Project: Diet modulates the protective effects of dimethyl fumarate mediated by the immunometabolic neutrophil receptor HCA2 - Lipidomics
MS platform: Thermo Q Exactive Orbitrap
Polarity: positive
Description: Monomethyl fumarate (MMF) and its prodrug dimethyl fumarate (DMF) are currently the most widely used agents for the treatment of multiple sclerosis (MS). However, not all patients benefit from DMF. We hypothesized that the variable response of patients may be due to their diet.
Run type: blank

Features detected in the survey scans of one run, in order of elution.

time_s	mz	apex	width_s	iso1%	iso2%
264	479.267	6.1e4	8	30	-
264	491.373	2.6e4	8	56	-
265	920.687	1.0e5	8	50	18
265	457.285	1.0e5	8	30	-
265	510.435	1.0e5	8	29	-
265	401.223	5.6e4	8	30	-
265	548.360	5.4e4	8	-	-
265	527.267	4.8e4	8	37	-
265	493.349	4.4e4	24	37	-
265	680.257	3.1e4	8	-	-
265	321.124	2.8e4	8	-	-
265	345.160	2.6e4	7	-	-
265	562.400	2.3e4	6	-	-
265	864.586	2.2e4	6	-	-
265	276.268	2.1e4	24	-	-
267	431.383	2.5e5	7	26	-
267	874.630	1.7e5	6	51	-
267	419.359	1.5e5	7	30	-
267	876.662	1.5e5	7	64	19
267	635.495	1.5e5	7	43	-
267	552.320	1.4e5	8	32	-
267	334.307	1.1e5	10	24	-
267	433.249	1.0e5	8	36	-
267	377.186	8.9e4	8	20	-
267	459.414	7.6e4	7	-	-
267	534.369	6.5e4	8	35	-
267	999.599	5.8e4	6	66	-
267	549.368	5.2e4	8	53	-
267	483.343	5.1e4	17	-	-
267	294.166	5.0e4	8	-	-
267	738.482	4.2e4	8	61	-
267	477.365	3.7e4	7	-	-
267	506.338	3.1e4	6	-	-
267	612.269	3.0e4	8	-	-
267	547.365	2.8e4	8	-	-
267	340.320	2.6e4	8	-	-
267	621.480	2.4e4	11	-	-
267	579.280	2.4e4	10	-	-
267	710.196	2.3e4	7	46	-
267	417.368	2.2e4	11	-	-
